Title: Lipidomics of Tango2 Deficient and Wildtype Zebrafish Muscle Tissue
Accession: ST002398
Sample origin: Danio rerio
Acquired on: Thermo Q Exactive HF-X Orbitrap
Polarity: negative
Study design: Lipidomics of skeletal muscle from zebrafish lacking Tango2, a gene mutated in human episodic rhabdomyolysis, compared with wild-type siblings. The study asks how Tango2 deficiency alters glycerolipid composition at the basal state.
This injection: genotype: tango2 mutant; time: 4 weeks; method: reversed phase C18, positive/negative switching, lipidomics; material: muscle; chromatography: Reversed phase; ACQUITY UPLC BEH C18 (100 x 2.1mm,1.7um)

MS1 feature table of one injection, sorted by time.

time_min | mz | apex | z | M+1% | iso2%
8.21 | 560.043 | 3.1e5 | - | - | -
8.23 | 1636.041 | 1.4e6 | 1 | 116 | 66
8.23 | 1677.098 | 5.5e5 | - | - | -
8.23 | 893.472 | 5.3e5 | - | - | -
8.23 | 866.454 | 4.3e5 | - | - | -
8.23 | 829.490 | 2.3e5 | - | - | -
8.25 | 905.522 | 1.9e6 | 1 | 55 | 14
8.25 | 862.584 | 1.5e6 | 1 | 53 | -
8.25 | 876.483 | 1.2e6 | 1 | 77 | -
8.25 | 860.510 | 7.2e5 | 1 | 73 | -
8.25 | 995.428 | 6.2e5 | - | - | -
8.25 | 828.580 | 6.2e5 | 1 | 65 | -
8.25 | 1612.042 | 5.4e5 | 1 | 106 | -
8.25 | 869.535 | 3.9e5 | - | - | -
8.25 | 471.025 | 3.4e5 | - | - | -
8.25 | 916.535 | 3.4e5 | - | - | -
8.28 | 446.377 | 1.4e6 | 1 | 30 | -
8.28 | 797.520 | 1.4e6 | - | - | -
8.28 | 852.544 | 1.1e6 | 1 | 41 | -
8.28 | 616.463 | 6.7e5 | 1 | 32 | -
8.28 | 835.537 | 5.3e5 | - | - | -
8.28 | 792.520 | 4.8e5 | 1 | 52 | -
8.28 | 746.480 | 2.8e5 | - | - | -
8.28 | 300.991 | 2.8e5 | - | - | -
8.28 | 539.788 | 2.6e5 | - | - | -
8.28 | 1666.964 | 2.6e5 | - | - | -
8.28 | 305.002 | 1.7e5 | - | - | -
8.30 | 843.505 | 2.8e5 | - | - | -
8.30 | 228.969 | 2.2e5 | - | - | -
8.32 | 574.453 | 7.2e5 | - | - | -
8.32 | 900.483 | 6.8e5 | 1 | 69 | -
8.32 | 1039.658 | 4.3e5 | - | - | -
8.32 | 794.075 | 3.3e5 | - | - | -
8.32 | 205.840 | 1.9e5 | - | - | -
8.34 | 791.468 | 1.2e6 | 1 | 61 | -
8.34 | 1109.499 | 6.1e5 | - | - | -
8.34 | 563.506 | 4.3e5 | - | - | -
8.34 | 746.516 | 4.1e5 | - | - | -
8.34 | 339.200 | 3.0e5 | - | - | -
8.34 | 519.027 | 2.5e5 | - | - | -
8.34 | 381.338 | 2.3e5 | - | - | -
8.34 | 428.997 | 2.2e5 | - | - | -
8.37 | 890.561 | 1.2e6 | 1 | 62 | -
8.37 | 910.564 | 5.6e5 | - | - | -
8.37 | 920.168 | 3.3e5 | - | - | -
8.37 | 264.991 | 1.9e5 | - | - | -
8.39 | 939.553 | 1.4e6 | 1 | 61 | 22
8.39 | 990.551 | 1.4e6 | 1 | 77 | -
8.39 | 355.322 | 1.4e6 | 1 | 32 | -
8.39 | 938.595 | 1.1e6 | 1 | 62 | -
8.39 | 974.579 | 8.1e5 | 1 | 40 | -
8.39 | 1036.543 | 5.0e5 | - | - | -
8.39 | 736.588 | 4.4e5 | 1 | 57 | -
8.39 | 1756.064 | 3.7e5 | 1 | 114 | -
8.39 | 565.521 | 3.6e5 | - | - | -
8.39 | 974.525 | 3.5e5 | - | - | -
8.39 | 432.124 | 2.7e5 | - | - | -
8.41 | 1662.059 | 1.5e6 | 1 | 124 | 63
8.41 | 1800.127 | 1.3e6 | 1 | 106 | 62
8.41 | 724.494 | 1.2e6 | - | - | -
8.41 | 1776.122 | 4.2e5 | - | - | -
8.41 | 836.550 | 3.3e5 | - | - | -
8.41 | 581.517 | 2.8e5 | - | - | -
8.41 | 331.000 | 2.2e5 | - | - | -
8.43 | 618.479 | 1.3e6 | 1 | 40 | -
8.43 | 1726.111 | 8.0e5 | 1 | 79 | -
8.43 | 861.600 | 2.8e5 | - | - | -
8.43 | 367.035 | 2.3e5 | - | - | -
8.46 | 852.484 | 1.6e6 | 1 | 59 | -
8.46 | 931.536 | 9.8e5 | - | - | -
8.46 | 842.454 | 5.9e5 | - | - | -
8.46 | 341.003 | 3.2e5 | - | - | -
8.46 | 539.032 | 2.7e5 | - | - | -
8.48 | 1588.042 | 1.7e6 | 1 | 113 | -
8.48 | 218.912 | 1.3e6 | - | - | -
8.48 | 971.428 | 5.7e5 | - | - | -
8.48 | 391.000 | 5.3e5 | - | - | -
8.48 | 869.471 | 3.8e5 | - | - | -
8.48 | 819.519 | 2.9e5 | - | - | -
8.48 | 461.003 | 2.7e5 | - | - | -
8.50 | 760.494 | 1.9e6 | - | - | -
8.50 | 842.535 | 1.1e6 | 1 | 56 | -
8.50 | 811.536 | 8.7e5 | - | - | -
8.50 | 1538.025 | 7.2e5 | 1 | 118 | -
8.50 | 863.615 | 3.6e5 | - | - | -
8.52 | 1652.096 | 1.4e6 | 1 | 121 | 57
8.52 | 865.544 | 1.3e6 | - | - | -
8.52 | 916.535 | 1.1e6 | 1 | 55 | -
8.52 | 568.460 | 9.0e5 | 1 | 36 | -
8.52 | 866.558 | 8.8e5 | - | - | -
8.52 | 1602.072 | 7.8e5 | 1 | 121 | -
8.52 | 1035.481 | 5.8e5 | - | - | -
8.52 | 840.514 | 5.4e5 | - | - | -
8.52 | 609.035 | 4.7e5 | - | - | -
8.52 | 614.465 | 4.6e5 | - | - | -
8.52 | 353.201 | 3.4e5 | - | - | -
8.55 | 431.012 | 3.5e5 | - | - | -
8.55 | 320.997 | 3.4e5 | - | - | -
8.55 | 471.025 | 2.6e5 | - | - | -
8.57 | 701.586 | 5.2e5 | - | - | -
